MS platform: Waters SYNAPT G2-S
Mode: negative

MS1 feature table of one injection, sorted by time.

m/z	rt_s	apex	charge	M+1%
172.097	87	9.5e2	-	-
254.989	87	7.5e2	-	-
429.119	87	7.4e2	-	-
338.051	87	5.4e2	-	-
332.085	87	4.3e2	-	-
292.137	87	3.6e2	-	-
363.090	87	3.6e2	-	-
716.215	87	3.1e2	-	-
330.127	87	2.9e2	-	-
116.035	88	3.8e3	-	-
232.027	88	1.7e3	-	-
290.086	88	1.7e3	-	-
205.070	88	1.7e3	-	-
409.121	88	1.6e3	-	-
241.081	88	1.5e3	-	-
387.089	88	1.5e3	-	-
398.141	88	1.3e3	-	-
147.065	88	1.1e3	-	-
259.091	88	1.0e3	-	-
219.990	88	6.4e2	-	-
238.073	88	6.1e2	-	-
141.055	88	3.7e2	-	-
657.093	88	3.6e2	-	-
387.111	88	3.4e2	-	-
188.001	90	4.4e3	-	-
519.091	90	2.4e3	-	-
501.058	90	2.3e3	-	-
245.059	90	2.0e3	-	-
479.077	90	2.0e3	1	27
305.042	90	1.6e3	-	-
313.053	90	1.6e3	-	-
286.091	90	1.2e3	-	-
486.087	90	8.8e2	-	-
302.084	90	5.4e2	-	-
610.102	90	3.4e2	-	-
343.063	90	3.3e2	-	-
201.085	90	3.2e2	-	-
462.062	90	3.1e2	-	-
379.029	91	1.9e3	-	-
219.076	91	1.6e3	-	-
331.073	91	6.6e2	-	-
216.994	91	4.3e2	-	-
203.996	92	4.2e3	-	-
213.086	92	4.0e3	-	-
145.098	92	1.9e3	-	-
470.087	92	1.7e3	1	20
275.975	92	1.7e3	-	-
330.074	92	1.7e3	-	-
224.962	92	1.0e3	-	-
298.944	92	8.7e2	-	-
248.022	92	7.1e2	-	-
499.057	92	5.4e2	-	-
276.053	92	4.6e2	-	-
431.112	92	3.5e2	-	-
296.945	93	4.3e3	-	-
454.187	93	4.3e3	1	17
215.000	93	3.9e3	1	14
297.117	93	3.4e3	-	-
251.112	93	1.8e3	-	-
135.044	93	1.6e3	-	-
171.065	93	1.6e3	-	-
269.075	93	1.2e3	-	-
227.054	93	1.1e3	-	-
145.013	93	9.9e2	-	-
192.980	93	9.8e2	-	-
388.086	93	8.7e2	-	-
331.094	93	8.0e2	-	-
266.032	93	7.9e2	-	-
128.071	93	7.9e2	-	-
274.128	93	7.8e2	-	-
300.116	93	7.6e2	-	-
208.988	93	7.6e2	-	-
200.985	93	6.5e2	-	-
279.068	93	6.2e2	-	-
177.004	93	3.9e2	-	-
200.952	93	3.4e2	-	-
125.060	93	3.4e2	-	-
333.078	93	3.3e2	-	-
556.938	93	2.7e2	-	-
440.078	94	1.9e3	-	-
477.086	94	7.2e2	-	-
341.143	94	6.2e2	-	-
145.050	94	6.0e2	-	-
394.073	94	5.3e2	-	-
493.114	94	2.7e2	-	-
309.116	95	2.9e3	-	-
220.975	95	2.7e3	-	-
172.061	95	1.8e3	-	-
301.054	95	1.6e3	-	-
243.050	95	1.0e3	-	-
441.118	95	6.6e2	-	-
368.094	95	5.5e2	-	-
290.030	95	3.8e2	-	-
335.038	95	3.6e2	-	-
778.283	95	2.8e2	-	-
244.080	96	3.3e3	-	-
160.061	96	2.6e3	-	-
184.060	96	2.3e3	-	-
359.058	96	2.2e3	-	-
116.071	96	2.2e3	-	-
